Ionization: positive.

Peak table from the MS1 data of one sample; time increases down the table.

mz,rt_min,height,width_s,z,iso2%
532.918,3.06,1.2e4,3,3,-
756.713,3.06,1.1e4,2,3,-
941.493,3.06,1.0e4,3,2,-
480.993,3.06,5.7e3,3,-,-
553.966,3.06,5.6e3,1,-,-
400.188,3.06,5.6e3,3,-,-
579.840,3.06,5.4e3,3,-,-
798.868,3.06,5.1e3,2,2,-
503.278,3.06,1.9e4,3,-,-
525.259,3.06,8.1e3,2,-,-
399.939,3.06,7.4e3,3,-,-
480.741,3.06,6.6e3,3,-,-
640.648,3.06,6.2e3,3,3,-
658.339,3.06,5.8e3,2,-,-
778.352,3.06,5.8e3,3,2,-
549.530,3.06,5.5e3,2,-,-
656.320,3.06,5.4e3,3,2,-
530.787,3.06,5.0e3,2,-,-
504.292,3.06,4.8e3,2,-,-
646.577,3.07,2.3e4,2,2,-
719.379,3.07,2.0e4,3,3,-
576.257,3.07,1.4e4,2,2,-
861.768,3.07,1.2e4,2,3,-
540.545,3.07,1.1e4,2,-,-
543.244,3.07,9.3e3,1,1,-
543.349,3.07,7.6e3,3,-,-
487.219,3.07,7.2e3,2,-,-
573.299,3.07,6.7e3,3,2,-
715.668,3.07,6.6e3,3,3,-
471.506,3.07,5.7e3,3,-,-
552.215,3.07,5.5e3,2,-,-
546.289,3.07,5.2e3,3,-,-
712.813,3.07,5.1e3,2,2,-
525.733,3.08,2.4e4,3,-,-
502.773,3.08,1.1e4,3,-,-
486.889,3.08,8.4e3,3,3,-
194.152,3.08,6.3e3,20,-,-
810.762,3.08,5.7e3,3,3,-
418.203,3.08,2.6e4,3,2,-
443.769,3.08,1.4e4,3,2,-
481.236,3.08,1.4e4,3,3,-
491.942,3.08,1.2e4,3,-,-
590.236,3.08,9.0e3,3,2,-
627.660,3.08,8.5e3,2,-,-
841.415,3.08,5.9e3,2,-,-
363.470,3.08,5.7e3,2,3,-
393.826,3.08,5.5e3,2,3,-
886.534,3.08,5.2e3,2,1,-
502.902,3.08,5.1e3,2,-,-
582.266,3.08,4.9e3,3,-,-
718.354,3.09,1.8e4,2,2,-
471.253,3.09,1.5e4,4,-,-
571.257,3.09,1.1e4,2,2,-
491.258,3.09,8.0e3,2,3,-
652.408,3.09,5.9e3,2,-,-
784.390,3.09,5.7e3,3,3,-
399.231,3.09,5.6e3,3,-,-
410.213,3.09,5.0e3,3,2,-
556.989,3.09,2.1e4,3,3,-
819.433,3.09,1.6e4,3,1,-
478.264,3.09,1.4e4,2,2,-
834.978,3.09,7.3e3,3,1,-
736.385,3.09,7.1e3,3,2,-
547.282,3.09,6.4e3,4,-,-
569.637,3.09,4.9e3,2,3,-
558.327,3.10,8.9e3,2,2,-
614.340,3.10,7.9e3,2,3,-
654.640,3.10,5.3e3,3,3,-
420.522,3.10,4.8e3,2,3,-
723.033,3.10,2.0e4,2,3,-
541.290,3.10,1.3e4,2,2,-
740.435,3.10,6.5e3,2,-,-
414.465,3.10,5.7e3,2,-,-
389.690,3.10,5.1e3,2,2,-
585.342,3.10,5.0e3,3,-,-
551.947,3.11,2.0e4,2,1,-
522.761,3.11,1.3e4,2,-,-
522.510,3.11,1.3e4,2,2,-
552.615,3.11,9.8e3,2,-,-
827.416,3.11,9.0e3,3,2,-
696.342,3.11,8.6e3,2,3,-
819.932,3.11,6.5e3,3,2,-
610.305,3.11,5.5e3,3,-,-
540.632,3.11,5.3e3,2,-,-
728.325,3.11,5.2e3,3,-,-
610.648,3.11,4.8e3,2,-,-
622.327,3.11,2.4e4,2,2,-
451.768,3.11,2.3e4,3,2,-
619.324,3.11,2.1e4,2,2,-
536.571,3.11,2.0e4,3,3,-
400.568,3.11,1.6e4,3,3,-
413.218,3.11,1.5e4,3,3,-
630.313,3.11,1.3e4,3,2,-
624.826,3.11,1.2e4,3,2,-
593.821,3.11,9.9e3,3,2,-
486.281,3.11,8.1e3,3,-,-
414.214,3.11,7.8e3,3,-,-
625.823,3.11,5.3e3,3,-,-
629.304,3.11,5.2e3,3,-,-
515.799,3.11,4.9e3,3,-,-
